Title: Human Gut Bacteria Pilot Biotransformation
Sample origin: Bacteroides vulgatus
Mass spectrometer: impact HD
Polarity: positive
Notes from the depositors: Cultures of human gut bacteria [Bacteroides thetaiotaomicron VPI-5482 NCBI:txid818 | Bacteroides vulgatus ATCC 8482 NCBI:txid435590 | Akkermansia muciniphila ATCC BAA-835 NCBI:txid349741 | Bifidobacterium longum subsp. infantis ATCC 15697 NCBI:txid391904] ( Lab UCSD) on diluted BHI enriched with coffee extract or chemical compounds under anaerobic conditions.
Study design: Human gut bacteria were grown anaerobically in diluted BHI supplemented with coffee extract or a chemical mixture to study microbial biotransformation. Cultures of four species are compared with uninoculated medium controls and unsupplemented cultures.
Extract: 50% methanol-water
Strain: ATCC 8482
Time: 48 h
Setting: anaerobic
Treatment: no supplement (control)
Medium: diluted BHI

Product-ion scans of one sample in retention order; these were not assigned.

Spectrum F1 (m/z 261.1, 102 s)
98.9; 100 / 116.9; 46 / 136.0; 28 / 107.0; 24 / 135.0; 21 / 186.0; 14 / 153.0; 12 / 177.0; 10 / 201.0; 10 / 154.0; 7 / 155.0; 6 / 183.0; 6 / 119.0; 5 / 168.0; 5 / 157.0; 4 / 195.0; 4 / 99.9; 4

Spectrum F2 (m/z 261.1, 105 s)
98.9; 100 / 116.9; 44 / 135.0; 28 / 153.0; 12 / 201.0; 10 / 136.0; 9 / 107.0; 8 / 186.0; 8 / 183.0; 8 / 177.0; 6 / 154.0; 5

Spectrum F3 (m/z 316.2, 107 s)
149.0; 100 / 105.0; 46 / 195.0; 30 / 98.9; 25 / 173.1; 25 / 116.9; 17 / 150.0; 17 / 177.0; 17 / 86.0; 16 / 116.0; 13 / 213.0; 9 / 135.0; 8 / 275.0; 7 / 293.0; 6 / 216.0; 6 / 70.0; 5 / 256.9; 5 / 179.9; 5 / 153.0; 4

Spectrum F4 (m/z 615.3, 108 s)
247.1; 100 / 615.3; 27 / 369.2; 19 / 129.1; 17 / 240.1; 15 / 351.2; 13 / 248.1; 13 / 209.1; 9 / 150.0; 8 / 222.1; 7 / 181.1; 6 / 370.2; 5 / 249.1; 5 / 358.1; 4 / 376.1; 4 / 70.0; 4

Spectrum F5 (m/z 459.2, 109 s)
217.1; 100 / 215.1; 28 / 70.0; 17 / 218.1; 15 / 197.1; 13 / 84.0; 7 / 102.0; 5 / 216.1; 5 / 199.1; 5

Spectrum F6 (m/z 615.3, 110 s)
247.1; 100 / 615.3; 27 / 369.2; 22 / 240.1; 20 / 248.1; 13 / 129.1; 12 / 351.2; 11 / 150.0; 10 / 209.1; 8 / 222.1; 7 / 249.1; 6 / 181.1; 5 / 466.2; 5 / 70.0; 5 / 286.1; 5 / 358.1; 4

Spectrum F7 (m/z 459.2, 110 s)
217.1; 100 / 215.1; 41 / 218.1; 13 / 86.0; 13 / 70.0; 10 / 197.1; 10

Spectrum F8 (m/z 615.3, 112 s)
247.1; 100 / 615.3; 31 / 369.2; 24 / 129.1; 18 / 351.2; 12 / 240.1; 10 / 248.1; 10 / 150.0; 8 / 70.0; 7 / 209.1; 7 / 181.1; 6 / 249.1; 6 / 466.2; 6 / 370.2; 5 / 286.1; 5 / 358.1; 5 / 352.2; 4 / 241.1; 4 / 222.1; 4

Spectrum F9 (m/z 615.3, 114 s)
247.1; 100 / 369.2; 31 / 615.3; 27 / 248.1; 21 / 351.2; 16 / 129.1; 15 / 240.1; 14 / 209.1; 11 / 249.1; 7 / 150.0; 7 / 222.1; 7 / 181.1; 6 / 84.0; 6 / 370.2; 5 / 466.2; 5

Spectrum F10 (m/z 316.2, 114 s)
149.0; 100 / 105.0; 39 / 98.9; 19 / 195.0; 18 / 177.0; 18 / 116.9; 16 / 150.0; 13 / 86.0; 12 / 135.0; 10 / 173.1; 10 / 116.0; 8 / 197.9; 8 / 216.0; 7 / 213.0; 6 / 153.0; 5 / 293.0; 5 / 174.1; 4

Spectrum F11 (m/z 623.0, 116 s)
623.0; 100 / 540.0; 78 / 478.0; 33 / 558.0; 27 / 394.0; 17 / 456.0; 15 / 476.0; 15 / 416.0; 12 / 414.0; 11 / 541.0; 9 / 331.9; 8 / 351.9; 7 / 289.9; 4 / 458.0; 4 / 479.0; 4

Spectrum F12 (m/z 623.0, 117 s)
623.0; 100 / 540.0; 83 / 558.0; 31 / 478.0; 31 / 476.0; 19 / 394.0; 17 / 456.0; 16 / 414.0; 12 / 416.0; 12 / 541.0; 8 / 331.9; 7 / 351.9; 7 / 458.0; 6 / 289.9; 5 / 269.9; 4 / 353.9; 4

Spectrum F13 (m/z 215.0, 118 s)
132.9; 100 / 150.9; 86 / 142.9; 23 / 90.9; 19 / 168.9; 13 / 149.9; 10 / 148.9; 9 / 167.9; 9 / 72.9; 9 / 98.9; 8 / 174.0; 7 / 116.9; 5 / 70.9; 4 / 155.9; 4

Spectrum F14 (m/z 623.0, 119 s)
623.0; 100 / 540.0; 80 / 478.0; 29 / 558.0; 28 / 476.0; 14 / 394.0; 14 / 416.0; 14 / 456.0; 13 / 414.0; 9 / 331.9; 8 / 541.0; 7 / 351.9; 7 / 458.0; 5 / 353.9; 5 / 289.9; 4 / 396.0; 4 / 559.0; 4

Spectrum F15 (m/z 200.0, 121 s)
98.9; 100 / 116.9; 50 / 135.0; 26 / 153.0; 13

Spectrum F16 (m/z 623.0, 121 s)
623.0; 100 / 540.0; 82 / 558.0; 30 / 478.0; 30 / 476.0; 19 / 394.0; 15 / 456.0; 14 / 416.0; 13 / 414.0; 12 / 331.9; 10 / 541.0; 10 / 289.9; 6 / 351.9; 6 / 458.0; 5 / 269.9; 5 / 290.9; 4 / 353.9; 4

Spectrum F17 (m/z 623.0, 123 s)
623.0; 100 / 540.0; 80 / 478.0; 30 / 558.0; 28 / 476.0; 17 / 394.0; 15 / 456.0; 15 / 416.0; 13 / 414.0; 10 / 541.0; 9 / 331.9; 7 / 351.9; 7 / 458.0; 5 / 353.9; 5 / 289.9; 5 / 291.9; 4 / 290.9; 4 / 269.9; 4

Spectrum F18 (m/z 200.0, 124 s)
98.9; 100 / 116.9; 57 / 135.0; 25 / 153.0; 15 / 71.9; 5

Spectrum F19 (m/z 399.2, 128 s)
286.1; 100 / 399.2; 67 / 209.1; 22 / 287.1; 16 / 115.0; 15 / 181.1; 15 / 269.1; 15 / 268.1; 13 / 112.0; 12 / 223.1; 12 / 84.0; 10 / 251.1; 9 / 98.9; 8 / 317.1; 8 / 86.0; 8 / 365.2; 7 / 271.2; 7 / 129.0; 7 / 116.0; 7 / 188.9; 6 / 299.1; 6 / 359.1; 6

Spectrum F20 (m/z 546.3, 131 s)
187.0; 100 / 300.1; 62 / 247.1; 41 / 159.0; 33 / 86.0; 33 / 148.0; 25 / 185.1; 25 / 272.1; 20 / 213.1; 16 / 373.2; 13 / 141.0; 11 / 301.1; 11 / 72.0; 10 / 102.0; 9 / 399.2; 9 / 188.0; 8 / 226.1; 7 / 248.1; 7 / 371.2; 6 / 337.1; 5 / 273.1; 5 / 87.1; 5

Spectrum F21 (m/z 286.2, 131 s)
86.0; 100 / 143.1; 92 / 116.0; 80 / 70.0; 42 / 117.0; 16 / 110.0; 12 / 129.1; 11 / 156.0; 9 / 186.9; 8 / 209.9; 7 / 144.1; 7 / 149.9; 7 / 173.1; 6 / 243.0; 6 / 151.0; 5

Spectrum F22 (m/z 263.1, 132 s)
120.0; 100 / 116.0; 25 / 98.9; 18 / 103.0; 15 / 121.0; 12 / 183.0; 9 / 201.0; 7 / 186.0; 6 / 70.0; 6 / 201.0; 6 / 116.9; 5 / 163.0; 5

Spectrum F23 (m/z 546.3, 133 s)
187.0; 100 / 300.1; 76 / 86.0; 71 / 159.0; 47 / 247.1; 46 / 185.1; 34 / 213.1; 22 / 272.1; 14 / 148.0; 13 / 141.0; 13 / 337.1; 11 / 102.0; 11 / 171.0; 10 / 186.1; 10 / 371.2; 10 / 301.1; 9 / 373.2; 8 / 260.1; 8 / 248.1; 8 / 72.0; 7 / 203.1; 7 / 198.1; 6

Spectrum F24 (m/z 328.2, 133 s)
86.0; 100 / 185.1; 51 / 116.0; 50 / 192.9; 26 / 210.9; 26 / 149.0; 24 / 215.1; 15 / 252.0; 11 / 191.9; 10 / 72.0; 10 / 105.0; 9 / 132.9; 6 / 149.9; 6 / 186.1; 6 / 213.1; 6 / 100.0; 5 / 112.0; 5 / 247.0; 5 / 129.1; 4 / 150.9; 4 / 156.0; 4 / 177.0; 4

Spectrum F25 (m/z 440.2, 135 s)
155.0; 100 / 127.0; 76 / 171.0; 28 / 416.2; 27 / 143.0; 21 / 250.1; 17 / 425.2; 17 / 70.0; 13 / 156.1; 12 / 175.1; 12 / 255.1; 12 / 399.2; 11 / 417.2; 10 / 278.1; 10 / 86.0; 9 / 110.0; 9 / 208.6; 9 / 86.0; 9 / 129.1; 9 / 213.1; 9 / 183.1; 9 / 143.1; 8

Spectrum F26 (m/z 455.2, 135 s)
215.1; 100 / 70.0; 17 / 216.1; 12 / 167.0; 12 / 195.0; 9 / 213.1; 9 / 169.1; 9 / 102.0; 5 / 84.0; 4 / 241.1; 4

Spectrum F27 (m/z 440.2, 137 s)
155.0; 100 / 127.0; 76 / 416.2; 40 / 143.0; 25 / 171.0; 22 / 213.1; 22 / 240.1; 18 / 183.1; 18 / 116.0; 18 / 86.0; 13 / 306.1; 13 / 408.7; 12 / 255.1; 12 / 425.2; 12 / 128.1; 11 / 70.0; 10 / 86.0; 9 / 438.1; 9 / 197.1; 8 / 326.2; 8 / 84.0; 8 / 120.0; 8

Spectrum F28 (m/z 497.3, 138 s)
230.1; 100 / 155.0; 57 / 127.0; 29 / 213.1; 15 / 231.1; 12 / 70.0; 10 / 133.0; 7 / 156.0; 6

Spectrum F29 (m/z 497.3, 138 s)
230.1; 100 / 155.0; 50 / 127.0; 29 / 213.1; 13 / 231.1; 11 / 70.0; 10 / 133.0; 6

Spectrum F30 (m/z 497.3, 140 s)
230.1; 100 / 155.0; 61 / 127.0; 31 / 231.1; 15 / 213.1; 13 / 70.0; 8 / 156.1; 8 / 133.0; 7 / 127.0; 6 / 171.0; 6 / 416.2; 5 / 149.0; 5 / 143.0; 4 / 240.1; 4

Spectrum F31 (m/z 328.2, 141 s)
116.0; 100 / 185.1; 66 / 86.0; 55 / 210.9; 28 / 192.9; 20 / 72.0; 15 / 149.0; 14 / 70.0; 11 / 186.1; 9 / 229.1; 8 / 105.0; 7 / 213.1; 7 / 150.9; 7 / 173.9; 6 / 84.0; 6 / 120.0; 6 / 148.9; 5 / 188.9; 5 / 87.1; 5 / 98.9; 5 / 213.1; 4 / 163.0; 4

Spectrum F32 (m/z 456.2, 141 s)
215.1; 100 / 127.0; 52 / 155.0; 30 / 286.1; 27 / 70.0; 18 / 171.0; 17 / 116.0; 15 / 216.1; 14 / 371.2; 14 / 399.2; 13 / 143.1; 12 / 302.2; 12 / 86.0; 9 / 268.1; 9 / 189.1; 8 / 456.2; 8 / 143.0; 8 / 173.1; 6 / 244.1; 6 / 325.1; 5 / 195.0; 5 / 287.1; 5

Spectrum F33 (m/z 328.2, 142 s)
116.0; 100 / 86.0; 53 / 185.1; 53 / 72.0; 27 / 70.0; 11 / 229.1; 10 / 213.1; 7 / 117.0; 6 / 192.9; 5 / 210.9; 4

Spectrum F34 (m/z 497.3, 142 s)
230.1; 100 / 155.0; 55 / 127.0; 29 / 231.1; 14 / 70.0; 12 / 213.1; 11 / 156.0; 8 / 86.0; 7 / 171.0; 7 / 187.1; 6 / 86.0; 5 / 133.0; 5 / 102.0; 5 / 130.0; 5

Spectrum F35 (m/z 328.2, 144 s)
116.0; 100 / 86.0; 66 / 185.1; 48 / 72.0; 24 / 229.1; 15 / 70.0; 12 / 213.1; 7 / 186.1; 6 / 149.0; 6 / 210.9; 6 / 192.9; 4

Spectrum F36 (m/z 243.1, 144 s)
98.9; 100 / 116.9; 47 / 86.0; 35 / 84.0; 34 / 135.0; 27 / 186.0; 23 / 201.0; 22 / 183.0; 16 / 140.0; 13 / 153.0; 11 / 168.0; 10 / 132.1; 9 / 157.0; 9 / 199.0; 6 / 176.9; 6 / 102.9; 5 / 176.0; 5 / 175.0; 5 / 105.0; 4

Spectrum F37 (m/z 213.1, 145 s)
150.9; 100 / 132.9; 75 / 90.9; 23 / 142.9; 17 / 130.9; 13 / 167.9; 9 / 72.9; 7 / 168.9; 6 / 149.9; 5 / 148.9; 4

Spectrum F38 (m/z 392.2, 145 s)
245.1; 100 / 120.0; 66 / 136.0; 29 / 149.0; 29 / 149.0; 28 / 70.0; 23 / 246.1; 18 / 136.9; 13 / 116.0; 12 / 227.1; 11 / 217.1; 11 / 110.0; 10 / 167.1; 10 / 116.9; 9 / 148.0; 9 / 274.9; 9 / 84.0; 8 / 279.1; 8 / 98.9; 8 / 122.0; 8 / 86.1; 8 / 121.0; 7

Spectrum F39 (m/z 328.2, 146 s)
116.0; 100 / 86.0; 70 / 185.1; 52 / 72.0; 29 / 70.0; 17 / 229.1; 14 / 210.9; 7 / 87.1; 7 / 149.0; 6 / 117.0; 6 / 252.0; 5 / 192.9; 5 / 84.0; 5 / 110.0; 4

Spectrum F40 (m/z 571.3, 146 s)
230.1; 100 / 215.1; 41 / 243.1; 19 / 231.1; 12 / 213.1; 9 / 133.0; 7 / 70.0; 7 / 197.1; 6 / 329.2; 5 / 216.1; 5

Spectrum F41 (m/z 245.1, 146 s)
172.1; 100 / 182.1; 74 / 171.1; 56 / 168.0; 45 / 157.1; 40 / 167.0; 37 / 170.1; 20 / 156.0; 18 / 228.1; 15 / 130.0; 14 / 158.1; 14 / 173.1; 13 / 201.0; 11 / 146.0; 10 / 131.0; 10 / 169.1; 9 / 183.1; 8 / 186.9; 7 / 143.0; 7 / 84.0; 7 / 188.0; 5 / 144.0; 5

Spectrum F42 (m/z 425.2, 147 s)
264.1; 100 / 389.2; 58 / 341.1; 50 / 120.0; 23 / 265.1; 22 / 116.0; 21 / 246.1; 17 / 198.1; 16 / 162.1; 14 / 390.2; 13 / 407.2; 13 / 110.0; 13 / 186.1; 11 / 129.1; 10 / 371.1; 10 / 342.1; 9 / 247.1; 9 / 132.0; 9 / 70.0; 8 / 143.0; 8 / 289.1; 7 / 128.0; 7

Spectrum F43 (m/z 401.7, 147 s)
244.1; 100 / 299.2; 53 / 147.0; 48 / 136.0; 36 / 227.1; 32 / 70.0; 28 / 129.1; 27 / 130.0; 27 / 181.1; 21 / 281.2; 20 / 84.0; 16 / 233.1; 15 / 183.1; 14 / 245.1; 13 / 282.2; 12 / 219.1; 11 / 396.3; 11 / 247.1; 10 / 261.1; 10 / 300.2; 10 / 271.2; 9 / 264.1; 9

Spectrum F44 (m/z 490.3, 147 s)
216.1; 100 / 311.2; 61 / 263.2; 47 / 234.1; 36 / 212.1; 35 / 230.1; 33 / 291.2; 21 / 198.1; 18 / 329.2; 15 / 406.2; 14 / 265.2; 14 / 180.1; 13 / 164.1; 12 / 127.0; 12 / 321.2; 11 / 264.2; 11 / 293.2; 11 / 182.1; 10 / 436.2; 10 / 150.1; 9 / 312.2; 9 / 171.0; 8

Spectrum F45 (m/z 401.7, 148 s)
244.1; 100 / 147.0; 68 / 136.0; 43 / 129.1; 40 / 84.0; 38 / 299.2; 35 / 181.1; 30 / 227.1; 29 / 130.0; 29 / 70.0; 28 / 233.1; 25 / 396.2; 19 / 281.2; 16 / 261.1; 15 / 183.1; 15 / 271.2; 14 / 200.1; 12 / 182.1; 11 / 264.2; 11 / 197.1; 10 / 171.0; 10 / 282.2; 9

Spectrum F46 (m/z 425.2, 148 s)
264.1; 100 / 341.1; 68 / 389.2; 64 / 246.1; 27 / 120.0; 25 / 265.1; 22 / 289.1; 20 / 342.1; 18 / 116.0; 17 / 407.2; 14 / 198.1; 12 / 263.1; 12 / 247.1; 12 / 162.1; 11 / 186.1; 10 / 228.1; 10 / 174.1; 9 / 390.2; 9 / 110.0; 8 / 129.1; 8 / 371.1; 8 / 144.0; 8

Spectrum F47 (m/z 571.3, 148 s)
230.1; 100 / 215.1; 35 / 243.1; 18 / 213.1; 10 / 213.1; 10 / 231.1; 9 / 133.0; 6 / 197.1; 6 / 329.2; 6 / 244.1; 6 / 86.0; 5 / 342.2; 5 / 216.1; 5 / 171.0; 4

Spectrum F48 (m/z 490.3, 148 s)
216.1; 100 / 263.2; 53 / 311.2; 49 / 234.1; 38 / 212.1; 32 / 291.2; 28 / 150.1; 24 / 230.1; 24 / 198.1; 22 / 293.2; 20 / 329.2; 19 / 312.2; 17 / 264.2; 16 / 217.1; 15 / 265.2; 15 / 406.2; 14 / 339.2; 13 / 164.1; 12 / 215.1; 11 / 127.0; 11 / 180.1; 10 / 86.0; 9

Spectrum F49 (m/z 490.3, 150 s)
216.1; 100 / 263.2; 68 / 311.2; 67 / 212.1; 45 / 234.1; 41 / 198.1; 35 / 291.2; 32 / 230.1; 30 / 150.1; 29 / 329.2; 22 / 217.1; 21 / 116.0; 21 / 264.2; 18 / 293.2; 16 / 312.2; 16 / 436.2; 13 / 406.2; 13 / 339.2; 12 / 321.2; 10 / 185.1; 10 / 86.0; 9 / 347.2; 9

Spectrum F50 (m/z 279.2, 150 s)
129.1; 100 / 98.9; 99 / 116.0; 56 / 195.0; 46 / 116.9; 34 / 84.0; 26 / 256.1; 26 / 230.1; 23 / 177.0; 21 / 213.0; 21 / 86.0; 21 / 153.0; 18 / 210.1; 15 / 212.1; 12 / 159.0; 11 / 70.0; 11 / 135.0; 11 / 130.1; 8 / 228.1; 8 / 257.1; 7 / 227.1; 7 / 168.1; 7

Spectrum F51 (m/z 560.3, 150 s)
217.1; 100 / 231.1; 64 / 203.1; 51 / 329.2; 17 / 155.0; 15 / 129.1; 14 / 218.1; 11 / 86.0; 10 / 232.1; 10 / 70.0; 9 / 157.1; 9 / 147.0; 9 / 244.1; 8 / 199.1; 7 / 173.1; 7 / 229.1; 7 / 143.0; 6 / 171.0; 6 / 130.0; 6 / 120.0; 6 / 230.1; 6 / 84.0; 6

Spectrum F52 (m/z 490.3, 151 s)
216.1; 100 / 263.2; 71 / 311.2; 58 / 212.1; 45 / 234.1; 42 / 230.1; 40 / 198.1; 27 / 150.1; 27 / 217.1; 22 / 293.2; 22 / 129.1; 22 / 291.2; 20 / 329.2; 17 / 116.0; 17 / 86.0; 16 / 171.0; 15 / 120.0; 15 / 70.0; 14 / 406.2; 14 / 155.0; 13 / 86.0; 13 / 110.0; 12

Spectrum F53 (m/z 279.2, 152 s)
98.9; 100 / 129.1; 40 / 195.0; 38 / 116.9; 32 / 135.0; 28 / 213.0; 26 / 177.0; 25 / 159.0; 23 / 177.0; 21 / 116.0; 17 / 86.0; 8 / 84.0; 7 / 110.0; 7 / 215.0; 7 / 197.0; 7 / 230.1; 6 / 233.1; 6 / 237.0; 6 / 178.0; 6 / 175.0; 6 / 153.0; 5 / 120.0; 5

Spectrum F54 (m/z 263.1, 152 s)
120.0; 100 / 170.0; 34 / 98.9; 19 / 135.0; 16 / 183.0; 15 / 86.0; 15 / 201.0; 13 / 186.0; 12 / 116.0; 11 / 197.0; 11 / 114.0; 9 / 201.0; 9 / 116.9; 9 / 157.0; 9 / 219.0; 9 / 261.1; 8 / 107.0; 8 / 115.0; 7 / 70.0; 7 / 101.9; 7 / 163.0; 6 / 117.9; 6

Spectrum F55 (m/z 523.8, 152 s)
244.1; 100 / 147.0; 17 / 245.1; 16 / 129.1; 8 / 217.1; 8 / 337.1; 7 / 213.1; 7 / 70.0; 6 / 171.0; 6 / 227.1; 6 / 86.0; 5 / 201.1; 5 / 130.0; 5 / 155.0; 5 / 357.2; 4 / 254.1; 4

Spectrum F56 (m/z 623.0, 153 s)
623.0; 100 / 540.0; 84 / 478.0; 33 / 558.0; 27 / 394.0; 16 / 476.0; 16 / 416.0; 14 / 456.0; 14 / 414.0; 12 / 331.9; 9 / 541.0; 8 / 458.0; 6 / 351.9; 5 / 396.0; 4 / 289.9; 4

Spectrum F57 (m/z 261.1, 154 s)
98.9; 100 / 120.0; 93 / 170.0; 56 / 116.9; 39 / 114.0; 31 / 135.0; 25 / 86.0; 23 / 261.1; 13 / 121.0; 7 / 153.0; 7 / 186.0; 7 / 201.0; 6 / 159.0; 6 / 233.1; 6 / 183.0; 5 / 103.0; 5 / 177.0; 4 / 169.0; 4 / 157.0; 4

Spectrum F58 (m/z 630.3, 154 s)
244.1; 100 / 630.3; 29 / 147.0; 14 / 245.1; 12 / 391.2; 11 / 387.2; 8 / 369.2; 8 / 240.1; 6 / 227.1; 6 / 129.1; 5 / 70.0; 4

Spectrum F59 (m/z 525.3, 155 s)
244.1; 100 / 155.0; 39 / 127.0; 26 / 86.0; 21 / 171.0; 21 / 129.1; 18 / 213.1; 18 / 70.0; 17 / 337.1; 15 / 147.0; 14 / 227.1; 14 / 130.0; 13 / 272.1; 12 / 215.1; 11 / 279.1; 10 / 143.0; 9 / 245.1; 9 / 438.2; 9 / 507.3; 8 / 116.0; 8 / 302.2; 8 / 86.0; 8

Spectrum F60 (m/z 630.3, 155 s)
244.1; 100 / 630.3; 21 / 147.0; 14 / 245.1; 13 / 391.2; 10 / 240.1; 9 / 369.2; 8 / 387.2; 8 / 129.1; 6 / 227.1; 6 / 70.0; 4
